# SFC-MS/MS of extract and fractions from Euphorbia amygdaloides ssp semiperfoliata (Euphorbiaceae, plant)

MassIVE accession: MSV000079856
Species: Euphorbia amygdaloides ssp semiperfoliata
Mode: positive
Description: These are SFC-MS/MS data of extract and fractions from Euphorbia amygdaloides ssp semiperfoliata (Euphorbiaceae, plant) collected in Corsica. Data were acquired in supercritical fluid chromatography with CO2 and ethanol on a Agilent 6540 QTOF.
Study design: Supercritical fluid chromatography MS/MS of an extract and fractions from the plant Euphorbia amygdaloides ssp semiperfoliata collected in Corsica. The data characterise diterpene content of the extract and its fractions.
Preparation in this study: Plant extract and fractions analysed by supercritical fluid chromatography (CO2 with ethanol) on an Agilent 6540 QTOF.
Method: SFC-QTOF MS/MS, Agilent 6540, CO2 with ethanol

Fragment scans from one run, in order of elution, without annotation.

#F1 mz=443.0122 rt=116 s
Ion m/z = 91.0137 76.9981 145.0198 213.0443 199.0266 159.0351 267.0485 386.1581 131.0048 148.9808 62.9819 131.0797 415.1838 434.8858 197.9296 154.9986 386.0170 239.0188 128.9489 169.0158 301.0260
I(rel) = 1000 515 512 422 281 200 170 130 120 67 64 58 49 43 43 43 41 39 38 32 32

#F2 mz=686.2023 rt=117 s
Ion m/z = 73.0470 431.0864 357.0658 221.0840 342.0170 343.0151 147.0650 430.0836 355.0680 207.0308 266.9971 341.0172 149.0626 74.0459 222.0882 283.0486 75.0443 124.0353 128.9530 429.0879 281.0505 223.0797 339.9718 282.0485 467.0078 510.9754 91.0148 209.0321 417.0350 267.9970 344.4121 483.3448 356.0697 369.0503 402.9816 393.2951
I(rel) = 1000 927 918 788 721 683 514 483 458 450 397 391 377 376 370 370 317 264 239 227 197 196 185 178 160 157 151 139 131 110 103 102 93 86 82 74

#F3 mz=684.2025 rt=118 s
Ion m/z = 341.0153 73.0471 221.0844 355.0685 207.0313 429.0875 147.0653 281.0506 106.9874 267.0015 223.0628 475.0032 324.9856 415.0325 400.9819
I(rel) = 1000 624 499 403 318 300 220 186 112 99 72 72 48 38 32

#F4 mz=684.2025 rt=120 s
Ion m/z = 341.0172 73.0467 221.0838 355.0685 429.0864 147.0651 281.0519 266.9961 207.0319 400.9831 223.0637 295.0990 128.9515 91.0127 489.0509
I(rel) = 1000 613 491 403 389 204 182 130 120 76 74 71 41 31 30

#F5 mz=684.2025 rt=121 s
Ion m/z = 341.0175 429.0868 73.0469 355.0695 221.0835 147.0654 281.0494 207.0314 266.9985 400.9821 295.1015 223.0603 489.0563 474.9988 59.0497 445.1158
I(rel) = 1000 512 424 412 232 175 157 119 95 78 66 65 44 44 38 38

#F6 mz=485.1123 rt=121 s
Ion m/z = 485.1092 91.0134 185.0105 409.2382 57.0347 148.0317 274.0306 281.9096 245.0552 178.9559 411.7682 369.2364 275.2981 284.9590 387.2516 178.9699 133.1353 483.0845 49.0055 91.0719
I(rel) = 1000 497 452 353 299 270 252 189 181 98 90 86 73 72 60 51 33 33 31 29

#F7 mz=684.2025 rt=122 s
Ion m/z = 341.0169 73.0464 355.0692 221.0838 429.0876 147.0645 266.9969 281.0495 207.0303 400.9816 415.0332 295.1016 342.0179 148.0660
I(rel) = 1000 555 446 397 369 309 228 213 195 107 46 38 35 30

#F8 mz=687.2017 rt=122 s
Ion m/z = 73.0464 343.0172 342.0147 223.0841 221.0834 74.0479 344.0152 283.0485 341.0154 357.0662 315.0419 207.0311 356.0686 430.0826 431.0833 128.9529 492.0508 304.9872 429.0829 423.0541 355.0659 148.0636 358.0621 301.0663 213.0420 401.9789 582.3947 301.0217 208.0379 209.0285 213.8029 147.0642 432.0874 159.0318 432.8518 448.8526
I(rel) = 1000 973 505 497 396 356 341 306 303 282 279 252 252 248 225 221 186 177 175 169 164 156 149 147 147 146 144 142 140 133 112 111 109 109 108 108

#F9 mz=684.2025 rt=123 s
Ion m/z = 341.0170 355.0695 429.0888 73.0472 221.0839 147.0657 207.0320 281.0520 266.9970 400.9828 223.0611 281.0260 199.0283 228.0634 45.0147 440.1083 192.9953 430.0901
I(rel) = 1000 691 680 620 615 527 353 228 216 193 74 54 40 40 35 33 33 31

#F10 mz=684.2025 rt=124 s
Ion m/z = 341.0169 73.0471 355.0693 147.0648 429.0867 221.0828 207.0322 266.9994 281.0519 400.9847 223.0640 324.9857 475.0018 91.0128 415.0340 356.0656 326.9635 684.1951 651.1443 357.0880 342.0211
I(rel) = 1000 647 521 509 440 427 230 202 200 134 103 102 55 53 38 37 35 32 32 32 31

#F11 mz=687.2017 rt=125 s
Ion m/z = 341.0176 342.0184 343.0180 73.0474 344.0138 423.0561 356.0652 75.0437 175.9904 128.9523 432.0859 222.0827 430.0847 266.9974 221.0828 147.0621 46.0378 582.4020 268.9949 409.0353 398.9201 429.0871 358.0615 355.0708 224.0819 208.0336 357.0700 268.0032 45.0155 428.9568 674.4354 494.7746 417.0599 269.9894 464.9932 567.0853
I(rel) = 1000 906 897 763 657 602 554 485 463 441 343 300 284 259 246 242 232 220 216 199 198 189 184 177 176 166 156 152 142 140 126 124 118 118 115 109

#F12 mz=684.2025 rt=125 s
Ion m/z = 341.0172 73.0467 221.0834 429.0882 355.0688 207.0312 266.9984 281.0501 147.0646 295.0993 400.9811 161.9706 489.0519 475.0021 91.0130 415.0539 223.0616 250.9667
I(rel) = 1000 758 634 553 537 402 232 220 219 112 81 71 53 50 43 37 34 32

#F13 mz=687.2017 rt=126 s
Ion m/z = 343.0125 73.0459 221.0859 342.0209 344.0147 147.0643 430.0875 357.0703 148.0638 402.9772 423.0571 223.0795 431.0924 446.1096 282.0457 395.0250 356.0656 429.0200 222.0813 359.0645 209.0294 432.0827 341.0182 456.8405 77.1018 429.0791 301.0222 224.0836 412.9850 74.0453 135.0011 281.0502 425.1630 91.0124 371.0475 401.9829
I(rel) = 1000 843 716 623 588 415 413 397 341 339 318 297 239 233 227 226 211 186 180 172 165 160 158 156 150 137 135 131 131 118 117 105 98 92 92 90

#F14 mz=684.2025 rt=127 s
Ion m/z = 341.0172 355.0682 73.0474 429.0880 221.0830 147.0639 281.0511 207.0314 62.9818 660.3864 266.9966 400.9824 295.1025 250.9678 458.9713 610.0324 465.1046 474.9960 563.0678 352.2198
I(rel) = 1000 921 647 613 604 530 440 244 203 181 125 125 113 108 104 56 56 53 49 44

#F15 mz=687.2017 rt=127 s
Ion m/z = 222.0842 73.0468 46.9867 467.0007 344.0062 355.0362 423.0577 128.9533 358.0661 267.9936 208.0304 355.0601 301.0221 357.0662 329.0560 342.0193 343.0127 321.0558 431.0847 282.0497 131.0082 301.0007 207.0298 209.0294 74.0488 593.8790 287.0088 456.7892 91.0132 210.0280 327.0032 430.0945 283.0429 145.0198 434.9951 478.9741
I(rel) = 1000 953 523 484 479 462 429 425 414 403 397 380 353 333 327 308 302 288 278 267 242 236 218 215 207 201 192 189 182 178 158 154 147 146 132 127

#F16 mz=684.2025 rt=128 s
Ion m/z = 341.0171 73.0467 221.0841 429.0876 355.0699 281.0502 147.0651 266.9973 207.0305 76.9964 475.0022 274.0835 223.0632 427.2361 295.1007 82.9434 384.2176 415.0385 419.2312 326.9663
I(rel) = 1000 525 511 393 332 249 175 142 112 81 69 65 64 51 46 34 34 33 33 32

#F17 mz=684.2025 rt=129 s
Ion m/z = 341.0165 73.0469 429.0843 355.0669 45.0145 147.0661 158.9625 223.0621 281.0484 91.0136 80.9465 201.0315 400.9902 339.0334 462.9820 359.8678 451.2093 356.1093 654.7239 501.0220 296.0405 208.0333 221.0864 356.7323 207.0306 298.9902 512.2695 463.0575 128.9490 334.9196
I(rel) = 1000 743 462 447 246 244 242 238 223 219 168 151 124 114 109 95 80 77 76 76 73 57 53 52 49 44 40 39 37 33

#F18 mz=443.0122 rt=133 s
Ion m/z = 76.9979 91.0134 145.0202 213.0451 199.0299 62.9811 266.9334 116.9899 185.0124 233.0069 135.0032 76.9269 159.0374 128.9548 131.0039 173.0518 267.0537 192.1197 156.9844 196.9613 178.9937 276.9622
I(rel) = 1000 732 566 411 248 166 129 117 86 85 78 76 69 69 66 60 43 43 35 34 30 30

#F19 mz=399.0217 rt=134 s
Ion m/z = 76.9982 91.0133 199.0283 131.0050 145.0211 271.7372 296.2895 213.0433 128.9556 46.9874 234.9528 121.0477 91.1153 217.0242 301.6841 232.9995 276.9055 383.8424 121.1018 271.8227 313.2032
I(rel) = 1000 937 438 371 329 270 200 189 127 114 95 58 55 53 52 49 45 44 44 42 39

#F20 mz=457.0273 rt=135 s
Ion m/z = 91.0137 213.0445 159.0361 76.9969 322.9001 227.0588 226.9443 128.9516 281.0692 115.0106 135.0370 153.0749 225.9809 185.0110 290.7916 62.9819 315.0432 366.7952 178.9731 199.0282
I(rel) = 1000 992 287 234 117 91 84 78 73 67 63 60 58 54 46 44 37 35 31 30

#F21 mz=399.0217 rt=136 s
Ion m/z = 76.9981 62.9825 91.0128 213.0447 199.0294 128.9546 116.9902 54.9854 231.7657 145.0189 159.0368 150.9193 86.0944
I(rel) = 1000 340 294 243 177 146 95 84 80 74 56 55 45

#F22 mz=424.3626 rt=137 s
Ion m/z = 89.0591 45.0346 57.0710 244.8540 62.9817 71.0869 128.9534 226.8219 248.9688 133.0832 307.2641 352.2053 393.2123 72.9087 104.1337
I(rel) = 1000 443 310 142 132 130 124 105 101 89 75 74 41 35 34

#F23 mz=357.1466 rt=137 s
Ion m/z = 46.9870 238.9502 218.9840 161.0932 178.9843 144.9133 62.9815 157.0587 128.9526 119.0457 245.1372 76.9970 337.0126 337.9388
I(rel) = 1000 858 536 420 390 362 286 269 216 111 90 48 38 37

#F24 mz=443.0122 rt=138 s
Ion m/z = 91.0138 76.9976 199.0269 213.0441 145.0207 226.9530 46.9869 131.0070 209.9156 159.0352 62.9821 230.2413 267.0531 59.0598 185.0120 247.0172 145.1064 232.9998 218.9809 202.9787 164.9147 169.0191 205.0895 136.0706
I(rel) = 1000 981 854 836 389 244 239 219 202 193 123 116 99 91 71 65 59 57 53 47 40 40 40 33

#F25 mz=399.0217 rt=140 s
Ion m/z = 91.0135 76.9977 62.9821 199.0302 46.9864 213.0457 185.0137 131.0045 238.8853 155.0004 81.0703 120.9707 286.9041 200.8860 223.0421 174.9260 213.0689 232.9360 145.1523
I(rel) = 1000 792 371 159 130 100 88 83 82 79 71 69 69 52 43 40 39 39 31

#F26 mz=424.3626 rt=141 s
Ion m/z = 57.0700 45.0340 89.0592 85.1003 76.9972 151.9648 91.0132 128.9526 170.9662 133.0857 183.1424 312.9927 284.9790 359.0372 58.0422 71.0811
I(rel) = 1000 832 384 260 240 208 203 148 118 99 93 83 53 47 42 30

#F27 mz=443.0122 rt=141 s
Ion m/z = 91.0144 213.0448 199.0293 159.0382 145.0197 76.9971 301.3472 131.0040 415.1975 46.9863 440.9676
I(rel) = 1000 887 856 718 587 541 127 118 116 102 47

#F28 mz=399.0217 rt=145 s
Ion m/z = 91.0139 62.9819 131.0046 164.9191 76.9971 199.0276 188.8887 121.0500 248.9462 174.8764 277.0180 169.0193 216.2724 46.9865 145.0137 306.2796 230.8316 174.9788 232.8402 281.0735 266.9766
I(rel) = 1000 576 344 240 239 189 179 156 85 76 68 66 60 55 51 42 36 33 31 31 30

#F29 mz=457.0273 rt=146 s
Ion m/z = 213.0449 91.0136 76.9975 204.9409 281.0667 159.0360 135.0010 145.0196 227.0608 193.0113 196.9594 175.0304 320.9114 213.1631 46.9866 350.3680
I(rel) = 1000 921 590 216 183 173 126 118 114 77 75 57 39 39 33 31

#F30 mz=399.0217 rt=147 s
Ion m/z = 91.0132 76.9979 62.9815 46.9872 199.0291 145.0186 167.0667 61.0869 154.9985 213.0425 174.1254 74.0972 142.9361 198.9197 223.0275 164.9183 276.8892 187.9870 128.9496
I(rel) = 1000 688 287 280 171 166 130 93 83 72 69 67 50 43 42 40 37 35 33
